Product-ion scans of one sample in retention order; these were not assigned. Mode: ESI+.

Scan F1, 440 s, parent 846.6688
dominant (> 50 %): 788.6155 | major (20–50 %): 846.6602 | minor (5–20 %): 184.0735

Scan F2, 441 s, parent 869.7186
dominant (> 50 %): 811.6644 | major (20–50 %): 811.6105 | minor (5–20 %): 184.0734, 784.5811, 869.7150 | trace (≤ 5 %): 628.5341, 770.5575, 809.6486, 810.5921

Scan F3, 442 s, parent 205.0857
dominant (> 50 %): 103.0043, 127.9567, 128.9550, 161.1047, 169.9678, 187.0925, 187.9915 | major (20–50 %): 84.9962, 100.1143, 118.0868, 145.0398, 145.0556, 146.0820, 163.9738, 170.9665, 186.9963 | minor (5–20 %): 62.9326, 146.9147, 163.9662, 170.0889

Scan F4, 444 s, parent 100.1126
dominant (> 50 %): 55.0576, 83.0872, 100.1137 | trace (≤ 5 %): 53.0413

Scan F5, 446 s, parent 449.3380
dominant (> 50 %): 59.0628, 449.3369 | minor (5–20 %): 350.3511, 419.3136 | trace (≤ 5 %): 100.1176, 162.9454, 410.3038

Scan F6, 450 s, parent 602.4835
dominant (> 50 %): 602.4846 | major (20–50 %): 88.0764, 88.1134 | trace (≤ 5 %): 100.1123

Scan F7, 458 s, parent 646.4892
dominant (> 50 %): 646.4969 | major (20–50 %): 100.1117 | trace (≤ 5 %): 83.0865

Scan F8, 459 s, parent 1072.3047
dominant (> 50 %): 1072.3113 | minor (5–20 %): 281.0515, 355.0705, 371.1075, 429.0832, 445.1196, 503.1111, 1037.2665 | trace (≤ 5 %): 221.0832, 223.0627, 267.0050, 341.0249, 341.0375, 429.1112, 809.6420, 836.6852, 1012.6166, 1037.2422, 1037.3058

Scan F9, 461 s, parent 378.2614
dominant (> 50 %): 279.0924 | minor (5–20 %): 100.1131, 201.0476, 256.9640, 257.9648 | trace (≤ 5 %): 295.1752

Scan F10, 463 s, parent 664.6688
dominant (> 50 %): 565.5653, 664.6679 | major (20–50 %): 629.5326 | minor (5–20 %): 281.2924, 282.2775, 299.3078, 309.3241, 310.3083, 327.3320, 496.2672, 552.3254, 608.3924, 646.5674, 647.5444 | trace (≤ 5 %): 439.1992, 495.2649

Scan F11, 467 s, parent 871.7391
dominant (> 50 %): 813.6806 | major (20–50 %): 871.7372 | minor (5–20 %): 184.0723, 811.6633, 812.5544 | trace (≤ 5 %): 752.5670, 811.5349, 813.6167, 835.6722

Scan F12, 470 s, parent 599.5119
dominant (> 50 %): 599.5139 | minor (5–20 %): 59.0642 | trace (≤ 5 %): 100.1119, 413.2805, 433.3252, 507.5838, 569.2915, 581.3602

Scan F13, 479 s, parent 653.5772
dominant (> 50 %): 653.5758 | major (20–50 %): 59.0627 | trace (≤ 5 %): 88.1096, 88.1174, 100.1106, 236.2352, 262.1528, 379.2869, 380.2990, 566.5639, 594.5826, 618.5314

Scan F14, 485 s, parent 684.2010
dominant (> 50 %): 684.2022 | major (20–50 %): 429.0894 | minor (5–20 %): 341.0177, 355.0689 | trace (≤ 5 %): 147.0647, 207.0322, 221.0847, 266.9989, 281.0497, 295.1034, 400.9804, 445.1077, 489.0516

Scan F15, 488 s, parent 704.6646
dominant (> 50 %): 704.6649 | minor (5–20 %): 59.0646, 184.0718 | trace (≤ 5 %): 88.1101, 100.1113, 143.1200, 143.1588, 185.0718, 185.0819, 262.2712, 265.2488, 426.3981, 517.4659, 582.8048, 589.5554, 628.6039, 646.6217, 686.7441, 687.4869, 702.3196

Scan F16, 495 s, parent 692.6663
dominant (> 50 %): 593.5989, 692.6667 | minor (5–20 %): 59.0640, 310.3091, 327.3349, 577.5198 | trace (≤ 5 %): 100.1193, 250.2557, 302.1608, 309.3259, 575.6047, 577.5015, 581.2208, 588.7753, 616.5879, 657.5656, 657.5784

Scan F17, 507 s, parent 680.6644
dominant (> 50 %): 680.6635 | major (20–50 %): 663.4486 | minor (5–20 %): 59.0627, 495.2661, 551.3265, 607.3853 | trace (≤ 5 %): 236.2387, 381.3029, 439.2016, 511.2365, 604.6061, 607.4155, 622.6226

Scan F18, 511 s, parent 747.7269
dominant (> 50 %): 630.6179 | major (20–50 %): 648.6281, 747.7330 | minor (5–20 %): 262.2527, 264.2687, 612.6077

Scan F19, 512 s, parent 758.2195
dominant (> 50 %): 758.2187 | minor (5–20 %): 281.0512, 341.0179, 429.0883, 503.1074 | trace (≤ 5 %): 147.0653, 184.0728, 207.0316, 221.0840, 266.9989, 295.1023, 326.9627, 355.0707, 415.0362, 741.1906

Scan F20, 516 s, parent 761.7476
dominant (> 50 %): 644.6332 | major (20–50 %): 184.0726, 662.6423, 761.7503 | minor (5–20 %): 278.2849, 626.6290 | trace (≤ 5 %): 185.0777, 264.2704, 296.2961, 614.6136, 743.6218, 744.5547, 759.1298

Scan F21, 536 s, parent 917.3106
dominant (> 50 %): 917.3162 | minor (5–20 %): 100.1131, 822.4729 | trace (≤ 5 %): 83.0870, 101.1149, 316.9100, 743.4650, 749.4528, 750.4668, 832.5795, 834.4882, 834.5186, 840.4620, 840.4968, 840.5091, 852.5040, 852.5363, 857.1121, 857.5123, 857.6753, 864.5536, 881.5674, 881.5988, 882.5646, 882.6049, 899.5995

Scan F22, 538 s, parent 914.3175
dominant (> 50 %): 914.3192 | minor (5–20 %): 100.1123 | trace (≤ 5 %): 83.0814, 351.1376, 809.2280, 852.1940, 896.0116

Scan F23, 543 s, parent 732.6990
dominant (> 50 %): 732.6976 | minor (5–20 %): 88.1127 | trace (≤ 5 %): 184.0728, 281.1874, 463.3924, 547.3329, 645.5927, 715.5909

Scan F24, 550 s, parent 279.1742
dominant (> 50 %): 98.9761, 149.0231, 158.9962, 159.0325 | major (20–50 %): 201.0461, 219.0540 | minor (5–20 %): 88.1132, 205.0864, 219.0896 | trace (≤ 5 %): 54.9882, 121.0275, 158.0116, 173.0513, 219.0188

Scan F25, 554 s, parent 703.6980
dominant (> 50 %): 703.6885 | minor (5–20 %): 184.0733 | trace (≤ 5 %): 59.0630, 360.3648

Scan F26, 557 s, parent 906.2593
dominant (> 50 %): 906.2579 | minor (5–20 %): 355.0693, 429.0875 | trace (≤ 5 %): 147.0649, 207.0318, 221.0835, 266.9993, 281.0504, 295.1028, 341.0178, 369.1215, 400.9839, 415.0355, 489.0543, 503.1064, 651.1447, 889.2299

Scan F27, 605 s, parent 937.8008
dominant (> 50 %): 937.7936 | minor (5–20 %): 59.0626, 852.7116 | trace (≤ 5 %): 851.7013, 877.6273

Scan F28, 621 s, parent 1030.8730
dominant (> 50 %): 935.5517, 1030.8805 | major (20–50 %): 821.4593, 879.7328, 880.7383, 965.6118 | minor (5–20 %): 100.1144, 577.5170, 683.2771, 863.5750, 880.7653, 881.7485, 923.5403, 929.7009, 929.7408, 953.5702, 971.6900, 995.6603, 1013.6556 | trace (≤ 5 %): 173.0806, 173.1190, 711.3103, 839.4844, 863.5375, 864.2339, 876.7933, 945.7141, 970.6882

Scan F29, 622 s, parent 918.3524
dominant (> 50 %): 613.8885, 918.3472 | minor (5–20 %): 612.8828, 614.8947

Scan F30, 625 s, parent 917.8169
dominant (> 50 %): 612.8830, 613.8898, 917.8143 | minor (5–20 %): 614.8881, 905.7573 | trace (≤ 5 %): 59.0631, 611.8711

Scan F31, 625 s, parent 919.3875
dominant (> 50 %): 614.8943 | major (20–50 %): 613.8904 | minor (5–20 %): 615.9002 | trace (≤ 5 %): 612.8896

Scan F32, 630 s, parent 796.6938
dominant (> 50 %): 796.6927 | major (20–50 %): 695.5703 | minor (5–20 %): 100.1133, 184.0745, 367.1936, 523.4669, 551.5057 | trace (≤ 5 %): 55.0574, 100.0741, 327.2233, 368.1564, 369.3429, 370.3506, 495.4394, 523.4989, 537.4910, 701.2493, 737.5130, 745.5038, 745.5198, 747.4680, 763.5142, 779.5471

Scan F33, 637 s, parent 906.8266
dominant (> 50 %): 906.8292 | minor (5–20 %): 603.5281, 604.5302, 605.5380, 606.5444, 607.5499, 608.5609, 609.5649 | trace (≤ 5 %): 265.2457, 575.5044, 576.5007, 577.5123, 579.5230, 601.5159, 602.5141, 602.5360, 626.5215, 632.5690, 633.5726, 889.7989

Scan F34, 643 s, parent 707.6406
dominant (> 50 %): 707.6446 | major (20–50 %): 59.0623 | trace (≤ 5 %): 184.0777, 384.3723, 630.5214, 630.5369

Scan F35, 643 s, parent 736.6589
dominant (> 50 %): 736.6577 | major (20–50 %): 88.0768, 701.5734 | minor (5–20 %): 178.9982 | trace (≤ 5 %): 70.0669, 74.0971, 88.1143, 100.1139, 184.0756, 194.9909, 369.3531, 370.3588, 431.2832, 447.2842, 449.2998, 611.2454, 683.5604, 701.5090, 719.5776, 719.6010

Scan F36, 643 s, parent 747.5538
dominant (> 50 %): 747.5552 | major (20–50 %): 319.1942, 369.3504 | minor (5–20 %): 379.2173 | trace (≤ 5 %): 102.1291, 135.1161, 137.1303, 147.1161, 149.1402, 161.1332, 175.1454, 184.0744, 201.1695, 219.2074, 233.2293, 257.2326, 273.2670, 287.2757, 299.2705, 313.2809, 337.2074

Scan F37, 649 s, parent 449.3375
dominant (> 50 %): 449.3430 | major (20–50 %): 59.0631, 350.3409 | minor (5–20 %): 348.2048, 366.1746, 366.2105 | trace (≤ 5 %): 88.1162, 100.1187, 101.1161, 127.0912, 165.0719, 267.1424

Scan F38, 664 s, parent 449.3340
dominant (> 50 %): 449.3407 | major (20–50 %): 59.0628 | minor (5–20 %): 350.3418, 366.1730 | trace (≤ 5 %): 84.0817, 88.1138, 100.1136, 102.1308, 244.8882, 265.1624, 283.1395, 344.9442, 345.0145, 350.1711, 350.1912, 350.2165, 362.2250, 366.2092, 368.3363, 389.0234, 389.0586, 389.1693, 407.1951, 407.2314, 414.2946, 414.3299, 431.0958, 432.3332

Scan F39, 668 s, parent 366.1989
dominant (> 50 %): 279.0922 | major (20–50 %): 88.1129, 366.1986 | minor (5–20 %): 201.0461 | trace (≤ 5 %): 88.0763, 100.1124, 223.1086, 282.1794, 324.1969, 331.2493

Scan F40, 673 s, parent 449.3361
dominant (> 50 %): 449.3377 | major (20–50 %): 59.0631 | minor (5–20 %): 350.3429 | trace (≤ 5 %): 84.0822, 88.1110, 171.1528, 265.1646, 283.1434, 323.2217, 328.9565, 344.9465, 345.0005, 350.1836, 354.9400, 361.0312, 362.1678, 366.1948, 366.2183, 368.3462, 379.9243, 388.0147, 388.9308, 388.9897, 389.0399, 389.2052, 389.2502, 405.0458, 407.1904

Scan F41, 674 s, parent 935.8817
dominant (> 50 %): 935.8802 | minor (5–20 %): 577.5159, 578.5187, 606.5516, 634.5842, 635.5953, 636.5974, 662.6174 | trace (≤ 5 %): 549.4887, 550.4810, 550.5012, 581.2297, 605.5466, 607.5630, 608.5690, 633.5770, 661.6135, 663.6332, 690.6411, 694.3731, 828.6602, 858.7122, 875.6050, 875.8314, 900.7505, 917.6705, 918.7659, 918.8503

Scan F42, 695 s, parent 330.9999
dominant (> 50 %): 98.9850, 331.0016 | major (20–50 %): 149.0232, 176.9885, 252.9964, 254.9949, 262.9785, 314.1465 | minor (5–20 %): 91.0550, 92.0601, 104.9910, 150.0261, 174.9920, 206.0907, 248.9657 | trace (≤ 5 %): 80.9749, 88.1139, 90.9775, 128.9542, 168.8927, 205.0890, 210.9949, 234.9042, 240.0692, 270.8761, 270.9086, 271.0557

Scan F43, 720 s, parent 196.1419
dominant (> 50 %): 113.9513, 154.9769, 196.1440 | major (20–50 %): 154.0986 | minor (5–20 %): 69.9625, 71.9416, 112.0510, 137.1073, 154.0603, 179.1014 | trace (≤ 5 %): 73.0298, 155.1207, 161.0809

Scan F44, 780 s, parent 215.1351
dominant (> 50 %): 113.9507, 154.9766 | major (20–50 %): 173.1280, 215.1334 | minor (5–20 %): 69.9632, 71.9425, 89.0345, 131.0819, 131.9621, 173.0913, 173.9890, 174.0083, 198.1318 | trace (≤ 5 %): 54.9422, 84.0802, 85.0401, 127.0861, 128.0904, 155.0808, 155.1151, 155.9945, 156.0841

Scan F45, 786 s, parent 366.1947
dominant (> 50 %): 279.0931 | major (20–50 %): 88.1132, 366.1994 | minor (5–20 %): 201.0464 | trace (≤ 5 %): 88.0766, 181.0638, 223.1087, 282.1828, 306.1582, 314.9288, 324.1907, 331.2478

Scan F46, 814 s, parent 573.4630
dominant (> 50 %): 573.4678 | major (20–50 %): 59.0630 | trace (≤ 5 %): 100.1138, 261.1304, 415.2827, 453.1825, 513.1996, 513.2427, 522.3026, 538.3258

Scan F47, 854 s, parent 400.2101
dominant (> 50 %): 88.1132 | major (20–50 %): 400.2119 | minor (5–20 %): 74.0984, 88.0770, 339.9703, 383.2790 | trace (≤ 5 %): 100.1123, 271.1508, 339.8831, 383.2229

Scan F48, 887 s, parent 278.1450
dominant (> 50 %): 158.0121 | major (20–50 %): 98.9756 | minor (5–20 %): 218.0331, 218.0688

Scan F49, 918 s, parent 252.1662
dominant (> 50 %): 235.1687, 252.1699 | major (20–50 %): 126.0665, 151.0865, 168.1127, 210.1604 | minor (5–20 %): 88.1139, 101.0615, 102.1277, 109.0404, 149.0227, 150.0259, 168.0761, 169.0974, 179.1052, 210.1236 | trace (≤ 5 %): 84.0823, 123.0462, 127.0506, 150.0663, 150.0975, 151.0530, 153.1021, 169.9616, 193.0956, 196.0600, 210.0876, 234.1193

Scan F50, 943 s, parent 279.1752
dominant (> 50 %): 98.9761, 149.0231, 158.9961, 159.0324 | major (20–50 %): 201.0462, 219.0535 | minor (5–20 %): 88.1132, 205.0856, 219.0900 | trace (≤ 5 %): 54.9892, 121.0284, 158.0122, 173.0511, 219.0164

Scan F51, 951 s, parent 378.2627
dominant (> 50 %): 279.0934 | major (20–50 %): 100.1131, 378.2607 | minor (5–20 %): 201.0464, 256.9651, 257.9684, 295.1734 | trace (≤ 5 %): 88.1140, 214.9552, 255.9825, 257.9242, 284.9679, 317.9814, 318.0255

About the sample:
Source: Homo sapiens
Study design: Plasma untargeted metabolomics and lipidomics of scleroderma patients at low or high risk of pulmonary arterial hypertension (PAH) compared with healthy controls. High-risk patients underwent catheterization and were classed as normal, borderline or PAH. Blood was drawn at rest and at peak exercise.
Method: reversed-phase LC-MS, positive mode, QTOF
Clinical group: scleroderma, low risk of PAH
Material: plasma
Treatment: rest
Title: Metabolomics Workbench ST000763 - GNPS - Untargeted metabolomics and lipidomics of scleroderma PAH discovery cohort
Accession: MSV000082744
